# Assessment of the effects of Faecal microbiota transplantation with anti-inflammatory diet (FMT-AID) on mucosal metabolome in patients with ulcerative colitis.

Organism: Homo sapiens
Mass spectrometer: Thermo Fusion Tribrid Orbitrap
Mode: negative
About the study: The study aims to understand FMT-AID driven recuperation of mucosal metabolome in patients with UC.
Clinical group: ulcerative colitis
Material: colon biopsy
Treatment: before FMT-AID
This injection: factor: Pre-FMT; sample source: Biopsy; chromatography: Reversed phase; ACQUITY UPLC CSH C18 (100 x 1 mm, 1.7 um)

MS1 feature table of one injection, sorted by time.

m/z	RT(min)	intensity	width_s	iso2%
606.088	1.42	3.9e4	16	-
386.896	1.42	3.8e4	16	-
388.893	1.42	3.7e4	14	-
206.870	1.42	3.6e4	23	-
423.859	1.42	3.4e4	12	-
374.940	1.42	3.3e4	16	-
449.034	1.42	3.0e4	7	-
139.026	1.42	3.0e4	10	-
197.788	1.42	2.2e4	28	-
335.050	1.45	1.7e5	10	-
383.888	1.45	9.1e4	23	57
362.987	1.45	5.8e4	21	-
202.998	1.45	5.2e4	12	-
367.067	1.45	5.0e4	9	-
346.992	1.45	4.5e4	23	-
407.061	1.45	4.4e4	10	-
226.977	1.45	4.0e4	9	-
346.126	1.45	3.8e4	10	-
332.956	1.45	3.5e4	19	-
397.041	1.45	3.4e4	9	-
378.972	1.45	3.0e4	14	-
468.078	1.45	2.9e4	9	-
342.070	1.45	2.9e4	9	-
249.004	1.45	2.6e4	7	-
195.816	1.47	2.3e5	34	-
224.980	1.47	1.3e5	12	-
199.809	1.47	1.1e5	49	-
286.971	1.47	5.9e4	16	-
337.020	1.47	4.3e4	9	-
227.023	1.47	3.6e4	30	-
240.975	1.47	3.6e4	9	-
392.998	1.47	3.5e4	16	-
134.897	1.47	3.4e4	21	-
268.916	1.47	2.9e4	28	-
148.959	1.47	2.7e4	26	-
236.888	1.47	1.9e4	10	-
116.951	1.50	1.3e5	40	-
135.034	1.50	1.2e5	12	-
185.022	1.50	9.3e4	41	-
180.900	1.50	9.2e4	30	-
233.008	1.50	5.7e4	7	-
313.045	1.50	5.1e4	42	-
199.797	1.50	4.8e4	58	-
118.948	1.50	4.7e4	35	-
114.020	1.50	4.5e4	123	-
272.001	1.50	4.3e4	53	-
254.117	1.50	3.7e4	14	-
140.930	1.50	3.4e4	14	-
328.938	1.50	3.1e4	25	-
226.950	1.50	3.1e4	16	-
399.975	1.50	3.1e4	23	-
185.093	1.50	2.6e4	30	-
261.073	1.50	2.4e4	25	-
213.872	1.50	2.1e4	18	-
307.899	1.50	2.0e4	7	-
463.855	1.50	1.9e4	18	-
136.028	1.53	2.7e5	10	-
234.957	1.53	2.0e5	10	-
138.933	1.53	1.2e5	12	-
92.025	1.53	1.1e5	12	-
294.030	1.53	1.1e5	41	-
243.028	1.53	1.0e5	42	-
78.919	1.53	9.0e4	44	-
217.013	1.53	8.8e4	9	-
297.870	1.53	5.7e4	11	-
181.037	1.53	5.1e4	11	-
148.033	1.53	5.0e4	16	-
192.990	1.53	5.0e4	11	-
210.911	1.53	4.4e4	28	-
172.005	1.53	4.2e4	9	-
185.057	1.53	4.2e4	16	-
196.985	1.53	3.6e4	26	-
198.635	1.53	3.5e4	25	-
382.032	1.53	3.2e4	40	-
312.949	1.53	3.0e4	12	-
156.030	1.53	3.0e4	19	-
196.626	1.53	2.9e4	23	-
150.889	1.53	2.8e4	25	-
235.957	1.53	2.4e4	7	-
148.864	1.53	2.2e4	11	-
172.871	1.53	2.1e4	21	-
404.656	1.53	2.0e4	11	-
336.026	1.53	1.9e4	14	-
344.076	1.53	1.8e4	14	-
135.034	1.56	2.0e5	9	-
199.810	1.56	1.5e5	42	-
168.944	1.56	1.2e5	14	-
300.040	1.56	1.2e5	67	-
175.044	1.56	1.1e5	23	-
195.820	1.56	8.8e4	26	-
256.997	1.56	7.1e4	23	-
358.008	1.56	6.4e4	14	-
151.026	1.56	6.3e4	14	-
203.103	1.56	6.2e4	14	-
195.821	1.56	5.8e4	30	-
295.873	1.56	5.8e4	12	-
197.795	1.56	5.5e4	12	-
247.024	1.56	5.5e4	9	-
108.902	1.56	4.3e4	19	-
152.996	1.56	2.9e4	32	-
